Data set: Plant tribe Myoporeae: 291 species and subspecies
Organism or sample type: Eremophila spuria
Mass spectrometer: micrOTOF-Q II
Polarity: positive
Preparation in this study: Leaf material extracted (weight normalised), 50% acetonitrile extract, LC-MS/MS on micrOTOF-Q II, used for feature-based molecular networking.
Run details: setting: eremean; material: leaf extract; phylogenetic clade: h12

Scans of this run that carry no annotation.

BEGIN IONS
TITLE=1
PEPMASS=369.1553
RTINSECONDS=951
69.0339 9
69.0686 12
81.0674 10
83.0832 9
95.0850 62
169.1000 16
171.0791 8
173.0622 17
183.1151 13
193.1028 12
197.0969 17
199.0752 42
211.0747 20
211.1109 42
213.0930 11
225.0895 23
225.1626 10
227.0707 15
235.1505 35
239.1034 15
253.1530 23
263.1430 34
281.1537 78
282.1562 23
309.1497 100
310.1558 17
327.1588 81
328.1609 17
END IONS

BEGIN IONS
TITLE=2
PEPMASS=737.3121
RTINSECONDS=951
309.1520 5
327.1589 12
369.1692 100
370.1696 31
370.2184 10
END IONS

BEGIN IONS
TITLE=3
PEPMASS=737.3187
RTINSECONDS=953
327.1519 12
369.1687 100
370.1735 23
371.1682 9
END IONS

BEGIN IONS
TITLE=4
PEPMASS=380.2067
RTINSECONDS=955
69.0705 23
251.1228 41
252.0949 57
278.0943 22
294.1834 49
362.2057 100
363.2667 26
END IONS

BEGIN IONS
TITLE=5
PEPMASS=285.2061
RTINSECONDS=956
69.0707 22
71.0836 7
105.0702 5
122.0700 5
131.0789 8
145.0655 9
145.0997 19
147.0784 12
158.0703 9
159.0816 36
160.0816 8
161.0960 66
162.0966 12
172.0883 9
173.0952 100
174.1036 8
175.1129 36
176.1111 9
186.1005 7
187.1117 22
189.1237 9
201.1245 21
202.1243 6
215.1430 12
215.1806 7
216.1378 5
216.1622 5
229.1559 18
END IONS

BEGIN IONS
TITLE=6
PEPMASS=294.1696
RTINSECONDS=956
83.0842 27
171.1442 11
184.0764 19
196.0691 17
197.0829 12
210.0884 40
211.0973 100
212.1006 86
213.1194 16
222.0877 11
224.1067 31
225.1062 21
236.1023 15
238.1172 18
251.1311 38
252.1257 14
255.1313 12
255.2032 12
267.2126 10
END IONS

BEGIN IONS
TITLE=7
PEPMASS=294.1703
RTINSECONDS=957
83.0840 15
143.0872 16
184.0765 50
194.1367 14
196.0739 18
197.0829 20
210.0902 41
211.0997 100
212.1056 73
213.0967 14
214.1455 10
224.1065 36
225.1114 31
236.1105 15
238.1251 11
251.1312 69
282.1646 10
END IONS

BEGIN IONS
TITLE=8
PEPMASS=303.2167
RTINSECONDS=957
57.0666 4
69.0697 10
71.0848 7
121.0654 6
135.0819 4
145.0666 4
145.0984 10
155.0889 4
158.0744 8
159.0787 21
161.0947 20
173.0956 100
174.0984 13
175.1122 8
187.1127 15
201.1248 11
215.1448 11
229.1582 18
243.1709 9
END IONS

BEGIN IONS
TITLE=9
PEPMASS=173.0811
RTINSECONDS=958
91.0527 10
105.0292 5
105.0692 33
115.0544 11
117.0674 6
128.0584 12
129.0692 34
130.0782 31
131.0792 8
133.0734 6
141.0634 7
143.0897 6
145.0685 10
145.0998 27
146.0713 8
147.1404 5
153.0649 10
155.0838 34
157.0632 14
158.0718 100
159.0770 14
160.0849 13
END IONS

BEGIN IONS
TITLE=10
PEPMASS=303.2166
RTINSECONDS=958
69.0681 11
71.0831 8
83.0858 5
121.0650 7
145.0987 7
147.0745 5
155.0856 5
158.0745 9
159.0810 13
161.0935 9
172.0902 4
173.0954 100
174.1015 7
175.1100 10
187.1115 11
201.1317 6
215.1411 8
229.1572 16
243.1688 5
END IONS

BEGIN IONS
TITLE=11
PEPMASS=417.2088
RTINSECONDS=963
119.0945 5
187.1102 33
188.1137 6
215.1070 100
216.1095 18
217.1259 4
242.1413 4
297.1806 46
298.1922 13
END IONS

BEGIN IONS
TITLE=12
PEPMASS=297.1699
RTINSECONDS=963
84.0895 4
131.0849 6
169.1038 13
172.0897 7
187.1111 100
188.1136 23
197.0992 6
215.1059 23
216.0966 5
END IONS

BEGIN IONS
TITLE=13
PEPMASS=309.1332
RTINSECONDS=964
83.0149 5
95.0913 6
187.1362 6
210.0641 5
212.0833 22
213.0794 8
228.0717 9
229.0827 11
231.1458 6
239.0965 8
240.0778 100
241.0829 28
281.1471 20
282.1555 7
END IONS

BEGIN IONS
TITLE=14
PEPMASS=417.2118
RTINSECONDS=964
187.1118 21
215.1052 100
216.1102 11
241.1182 6
297.1864 32
298.1857 8
END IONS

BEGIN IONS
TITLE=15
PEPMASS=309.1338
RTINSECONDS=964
187.0807 7
197.0931 5
201.0830 9
212.0825 11
213.0891 9
215.0651 6
225.0762 6
228.0684 4
229.0848 6
240.0798 100
241.0780 24
263.1394 5
281.1453 14
282.1536 5
291.1410 5
END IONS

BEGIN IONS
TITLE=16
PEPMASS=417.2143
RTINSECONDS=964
187.1128 23
215.1063 100
216.1109 17
241.1238 4
297.1841 43
298.1866 11
357.2077 7
END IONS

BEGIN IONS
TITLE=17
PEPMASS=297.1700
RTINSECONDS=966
159.1156 5
169.0997 14
187.1123 100
188.1137 18
197.0964 5
215.1064 21
216.1128 4
END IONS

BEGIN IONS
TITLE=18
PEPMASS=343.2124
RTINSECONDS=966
69.0688 61
81.0705 16
83.0843 13
95.0832 16
109.1021 28
121.0635 12
123.1161 20
135.0780 8
147.0786 23
159.0804 99
160.0845 12
161.0960 20
171.0796 75
172.0826 11
173.0965 100
174.0991 15
175.1100 17
185.0973 54
187.1105 32
188.1130 7
199.1110 36
201.1269 23
213.1273 35
214.1301 8
227.1439 30
228.1448 11
241.1568 20
283.2046 21
END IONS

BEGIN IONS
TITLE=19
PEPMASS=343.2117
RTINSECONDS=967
67.0536 8
69.0689 47
81.0695 19
83.0840 15
95.0850 11
109.1004 23
121.0630 16
123.1174 25
145.0978 8
147.0785 23
159.0793 100
160.0847 10
161.0939 25
171.0806 63
172.0842 13
173.0953 93
175.1112 16
185.0961 51
186.0975 12
187.1106 21
199.1098 43
201.1270 24
213.1297 35
214.1366 8
227.1434 44
241.1560 25
283.2052 22
284.2049 8
END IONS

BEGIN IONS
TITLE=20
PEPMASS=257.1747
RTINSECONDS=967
69.0707 23
83.0852 9
93.0811 8
97.1036 11
105.0688 8
107.0802 8
121.0647 29
130.0763 8
141.0712 7
145.0609 21
145.1011 12
147.0802 66
155.0908 7
158.0768 15
159.0810 94
160.0835 13
161.0966 37
162.0921 9
172.0829 21
173.0964 100
174.1038 10
175.1108 41
186.1049 9
187.1111 47
187.1996 7
200.1339 8
201.1276 43
215.1407 26
END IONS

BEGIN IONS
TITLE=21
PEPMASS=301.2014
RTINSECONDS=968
69.0694 21
81.0695 9
109.1015 13
121.0663 16
123.1187 9
135.0788 9
145.0641 24
147.0808 62
148.0821 9
158.0737 9
159.0798 100
160.0818 11
161.0956 36
171.0791 40
172.0895 9
173.0950 89
174.1015 13
175.1105 19
185.0947 48
187.1104 26
199.1113 14
201.1270 65
202.1268 8
213.1268 22
215.1431 15
227.1437 31
257.1883 8
283.2046 11
END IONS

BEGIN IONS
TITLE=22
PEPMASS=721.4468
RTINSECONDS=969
123.1157 4
159.0808 12
161.0954 4
171.0805 7
173.0962 10
185.0957 7
201.1271 4
227.1429 10
257.1898 45
258.1931 9
283.2047 100
284.2083 23
301.2150 44
302.2190 10
343.2243 44
344.2287 10
END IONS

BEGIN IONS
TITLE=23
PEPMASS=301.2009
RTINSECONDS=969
69.0694 26
81.0702 11
83.0854 8
95.0863 7
109.1026 13
121.0663 18
123.1163 8
145.0656 15
147.0798 62
148.0856 10
159.0798 100
160.0841 10
161.0972 41
171.0788 44
172.0867 9
173.0959 81
174.0995 9
175.1111 25
185.0944 41
187.1109 28
199.1122 16
201.1261 57
202.1289 8
213.1265 17
215.1411 12
227.1445 26
257.1900 14
283.2056 16
END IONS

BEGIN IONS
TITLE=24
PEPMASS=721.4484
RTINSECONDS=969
159.0803 14
171.0799 6
173.0958 10
185.0952 7
201.1267 5
213.1274 4
227.1429 12
257.1891 51
258.1927 9
283.2049 100
284.2079 21
301.2158 47
302.2177 10
343.2257 47
344.2302 10
END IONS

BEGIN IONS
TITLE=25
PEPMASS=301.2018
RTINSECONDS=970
69.0690 29
81.0699 11
83.0849 9
109.1014 12
121.0641 17
123.1172 8
131.0836 10
145.0647 17
147.0798 80
148.0832 9
159.0804 100
160.0831 14
161.0953 31
171.0804 36
172.0818 9
173.0958 86
174.0976 11
175.1107 22
185.0952 39
186.1009 8
187.1111 30
199.1140 13
201.1272 57
213.1273 13
215.1412 13
227.1420 35
257.1884 11
283.2043 10
END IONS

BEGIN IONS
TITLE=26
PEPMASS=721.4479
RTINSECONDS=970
123.1168 5
159.0804 15
171.0803 5
173.0959 9
185.0956 7
201.1259 4
213.1272 4
227.1427 10
257.1892 52
258.1934 8
283.2052 100
284.2083 20
301.2156 48
302.2182 9
343.2265 48
344.2275 10
361.2359 4
END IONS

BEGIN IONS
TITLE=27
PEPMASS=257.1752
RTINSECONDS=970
69.0693 33
83.0834 10
121.0670 27
131.0818 9
135.0822 10
145.0645 14
145.0986 17
147.0791 68
148.0840 13
149.1006 6
155.0800 10
158.0738 23
159.0800 100
160.0833 14
161.0939 45
161.1466 7
172.0890 19
173.0943 99
174.0989 15
175.1092 35
176.1142 7
185.0976 7
187.1149 27
188.1169 7
189.1228 9
201.1257 70
202.1335 7
215.1438 12
END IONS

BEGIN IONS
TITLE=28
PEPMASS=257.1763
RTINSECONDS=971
69.0676 21
91.0523 6
97.1006 9
109.1037 6
119.0826 5
121.0636 25
135.0786 12
145.0685 12
145.0987 16
146.0683 8
147.0799 58
148.0843 9
149.0936 6
158.0702 24
159.0800 90
160.0832 17
161.0973 41
162.1007 6
172.0887 16
173.0955 100
173.1714 5
174.0982 17
175.1140 26
187.1090 37
188.1179 5
201.1277 50
202.1270 9
215.1422 23
END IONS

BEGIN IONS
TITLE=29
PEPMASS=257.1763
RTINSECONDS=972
69.0695 14
83.0848 7
105.0708 5
121.0639 23
131.0855 4
135.0792 11
145.0647 12
145.0987 8
147.0804 52
148.0835 7
149.0942 4
155.0897 6
158.0727 11
159.0806 67
160.0831 13
161.0961 29
162.0991 5
172.0871 10
173.0963 100
174.0977 10
175.1111 18
176.1169 6
187.1115 21
201.1293 34
202.1274 5
215.1402 9
END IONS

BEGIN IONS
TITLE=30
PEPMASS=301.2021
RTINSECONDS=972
69.0700 18
83.0854 8
109.1027 10
121.0635 15
145.0668 15
147.0804 61
148.0847 10
158.0721 6
159.0798 100
160.0875 6
161.0954 32
171.0785 32
172.0840 8
173.0959 77
174.1005 8
175.1096 17
185.0953 39
186.0997 6
187.1105 28
189.1239 6
199.1128 16
201.1268 50
202.1319 10
213.1262 19
215.1418 12
227.1438 30
257.1861 18
283.2069 14
END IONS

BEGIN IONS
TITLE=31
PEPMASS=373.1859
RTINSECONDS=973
69.0663 11
81.0666 14
83.0872 8
107.0777 6
109.1008 53
110.1010 10
177.0845 6
185.0956 12
187.0742 10
203.0674 6
205.0857 27
211.1225 6
215.0687 13
215.1127 6
217.0855 13
225.1157 9
227.1058 6
229.0906 18
230.0921 12
231.0961 13
243.1025 29
245.2220 6
257.1161 11
271.1286 8
281.2061 6
295.1563 8
313.1756 100
314.1787 25
END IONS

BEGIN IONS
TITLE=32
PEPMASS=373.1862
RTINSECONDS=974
67.0527 13
81.0686 9
83.0850 18
109.1007 70
147.1064 6
159.0818 5
177.0916 8
187.0719 13
189.0876 6
201.0912 6
203.1118 6
205.0871 28
211.1043 7
217.0823 20
218.0894 10
225.0841 7
225.1268 7
225.1549 5
229.0839 24
230.0915 7
231.0961 8
239.1011 6
243.1105 11
244.1013 7
257.1085 7
271.1356 5
313.1780 100
314.1850 24
END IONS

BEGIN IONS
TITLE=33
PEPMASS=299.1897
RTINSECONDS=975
69.0700 47
81.0692 9
95.0866 12
109.1012 21
121.0660 19
144.0533 10
145.0707 11
147.0797 80
158.0798 10
159.0809 100
160.0828 11
161.0981 43
171.0817 41
173.0948 88
174.0917 10
175.1109 42
185.0981 61
187.1118 36
198.1061 11
199.1083 22
201.1257 71
212.1172 12
213.1241 19
215.1469 16
227.1497 20
241.1598 10
257.1861 25
283.2112 12
END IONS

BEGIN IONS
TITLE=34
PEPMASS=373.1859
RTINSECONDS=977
67.0540 8
81.0679 4
109.1014 100
110.1047 11
187.0742 4
205.0863 31
206.0897 4
217.0841 6
229.0849 8
243.1015 5
313.1801 35
314.1864 8
END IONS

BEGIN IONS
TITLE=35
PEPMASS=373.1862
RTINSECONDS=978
67.0533 10
109.1011 100
110.1042 9
205.0863 27
229.0850 6
243.0990 4
313.1805 28
314.1820 6
END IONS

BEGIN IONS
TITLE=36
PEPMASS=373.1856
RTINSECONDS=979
67.0530 6
109.1007 100
110.1039 9
205.0846 28
206.0887 4
229.0849 7
313.1787 32
314.1858 6
END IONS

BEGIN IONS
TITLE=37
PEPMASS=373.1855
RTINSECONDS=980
67.0543 7
109.1008 100
110.1034 7
205.0853 25
229.0838 8
313.1791 27
314.1815 6
END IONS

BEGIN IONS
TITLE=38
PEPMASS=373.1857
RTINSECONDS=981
67.0526 9
109.1016 100
110.1046 7
205.0858 31
229.0860 8
313.1793 26
314.1844 8
END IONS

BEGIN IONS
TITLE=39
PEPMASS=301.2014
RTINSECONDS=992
69.0689 20
83.0838 18
95.0899 5
109.1020 17
121.0648 8
147.0815 9
157.1036 5
158.0807 6
159.0813 25
160.0813 5
161.0945 6
171.0778 19
172.0854 6
173.0944 22
174.0994 5
175.1244 6
185.0961 73
186.1030 11
198.1044 6
199.1095 17
201.1206 17
212.1240 12
213.1262 20
214.1319 13
215.1416 12
227.1416 100
228.1480 18
283.2050 6
END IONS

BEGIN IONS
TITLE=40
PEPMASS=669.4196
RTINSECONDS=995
123.1138 7
127.1126 8
159.0935 10
173.0882 6
185.0998 8
187.0669 7
217.1187 6
229.1493 6
239.1467 8
243.1396 8
244.1434 7
245.1857 6
247.1616 6
255.1695 31
255.2711 6
256.1765 6
261.1451 6
261.1928 6
273.1820 16
281.1967 17
299.2028 100
300.2096 14
300.2792 7
315.1865 8
317.2083 35
317.2756 7
318.2097 15
335.2235 8
END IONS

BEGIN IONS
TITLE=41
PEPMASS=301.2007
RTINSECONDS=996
67.0516 8
69.0694 23
81.0708 5
83.0863 11
109.0999 13
121.0624 7
145.0971 5
147.0800 8
159.0797 24
161.0953 10
171.0800 16
173.0950 33
174.0991 10
175.1092 6
185.0958 89
186.1031 9
187.1084 6
198.1081 9
199.1111 28
200.1120 5
201.1260 23
212.1166 18
213.1273 15
214.1384 9
215.1353 6
227.1416 100
228.1473 20
283.2054 7
END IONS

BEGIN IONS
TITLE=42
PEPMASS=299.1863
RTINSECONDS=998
69.0694 15
83.0854 15
109.0985 8
147.0813 7
155.0829 8
159.0779 19
171.0816 14
173.0962 40
175.1129 7
185.0951 97
187.1104 14
197.1244 8
198.1003 13
199.1156 19
201.0903 22
212.1218 11
213.0882 8
213.1268 20
214.1365 13
215.1069 7
225.1281 15
227.1438 100
228.1340 11
229.1203 7
241.1639 9
243.1364 16
243.1740 8
283.2066 10
END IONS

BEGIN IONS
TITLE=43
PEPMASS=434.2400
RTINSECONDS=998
69.0698 6
172.1198 5
187.0728 5
187.1108 47
188.1121 7
215.1066 100
216.1146 14
216.1602 7
223.1127 5
227.1096 9
228.1728 5
241.1972 6
279.1690 9
297.1823 8
376.2506 4
END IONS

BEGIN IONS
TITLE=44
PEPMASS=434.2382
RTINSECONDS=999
69.0688 11
109.0969 4
169.1010 7
187.0785 4
187.1148 56
188.0786 5
188.1179 7
213.1201 4
215.1070 100
216.1100 11
227.1304 6
241.1211 14
242.1311 5
297.1855 13
298.1871 10
299.2367 4
END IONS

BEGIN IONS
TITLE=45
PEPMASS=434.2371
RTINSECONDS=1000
187.1116 45
188.1111 8
197.0894 5
215.1069 100
216.1106 18
227.1077 12
229.1174 6
241.1171 7
297.1839 14
END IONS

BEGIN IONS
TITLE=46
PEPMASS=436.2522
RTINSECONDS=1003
69.0695 28
81.0666 15
109.0994 29
123.1178 28
137.0614 12
157.0649 43
163.0729 10
171.0741 13
175.0762 66
187.0729 19
187.1089 23
189.0911 67
190.0921 15
191.1035 12
201.0909 35
203.1051 19
211.1111 12
215.1067 37
216.1132 19
217.1212 29
225.1315 14
229.1235 24
243.1374 38
257.1559 20
281.1961 10
298.2050 11
299.2001 100
300.2079 24
END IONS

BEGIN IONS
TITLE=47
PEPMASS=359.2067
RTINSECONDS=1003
69.0694 66
83.0846 14
109.1016 21
123.1152 19
129.0703 26
151.0748 17
157.0634 100
158.0684 25
163.0749 26
171.0820 36
175.0748 44
177.0879 21
185.0960 16
187.0742 49
189.0909 74
190.0923 15
199.1091 16
201.0905 38
203.1055 21
215.1072 40
217.1209 57
225.1302 24
229.1252 30
239.1375 15
241.1204 14
243.1374 45
299.1995 75
300.2068 14
END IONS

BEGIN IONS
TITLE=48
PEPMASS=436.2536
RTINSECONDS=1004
69.0698 20
109.1006 24
123.1173 31
137.0592 10
137.1318 9
157.0651 55
163.0750 23
171.0768 7
175.0751 73
177.0885 17
187.0743 23
189.0907 59
190.0881 9
191.1057 12
199.1085 9
201.0891 30
203.1064 13
211.1090 11
215.1072 41
216.1088 11
217.1234 25
225.1251 8
229.1215 28
243.1383 44
257.1558 12
281.1868 10
299.2011 100
300.2012 21
END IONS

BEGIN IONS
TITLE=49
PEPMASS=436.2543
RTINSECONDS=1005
69.0688 23
81.0706 8
109.0995 22
123.1166 31
129.0676 8
137.0586 14
157.0642 48
163.0739 21
175.0747 74
176.0794 8
177.0897 17
187.0730 26
187.1069 10
189.0908 66
191.1030 17
201.0923 20
203.1087 13
215.1062 32
216.1117 11
217.1216 26
225.1254 10
229.1228 30
243.1393 36
244.1407 11
257.1535 18
281.1892 10
299.2005 100
300.1996 22
END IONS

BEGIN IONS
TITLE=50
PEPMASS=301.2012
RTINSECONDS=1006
69.0681 27
81.0687 17
95.0872 13
109.1024 18
131.0850 19
137.0572 21
159.0814 44
171.0784 25
173.0941 23
175.0795 13
177.0904 100
178.0954 17
185.0984 14
187.1163 12
189.0925 20
191.1044 31
199.1067 13
201.0885 12
203.1056 20
215.1020 18
217.1227 17
227.1414 38
229.1193 14
230.1269 16
231.1446 28
243.1378 15
245.1500 64
259.1707 18
END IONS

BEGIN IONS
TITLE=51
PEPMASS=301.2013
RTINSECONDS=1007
69.0691 26
131.0845 10
137.0623 16
145.0974 10
159.0818 32
160.0805 12
163.0759 26
171.0840 15
173.0969 20
177.0908 100
178.0925 11
187.1082 11
189.0919 25
191.1066 30
199.1118 15
199.1497 10
201.0908 14
203.1039 27
205.1200 10
213.1254 19
215.1041 13
217.1203 23
227.1430 19
229.1196 25
231.1372 20
243.1383 16
245.1525 60
259.1684 15
END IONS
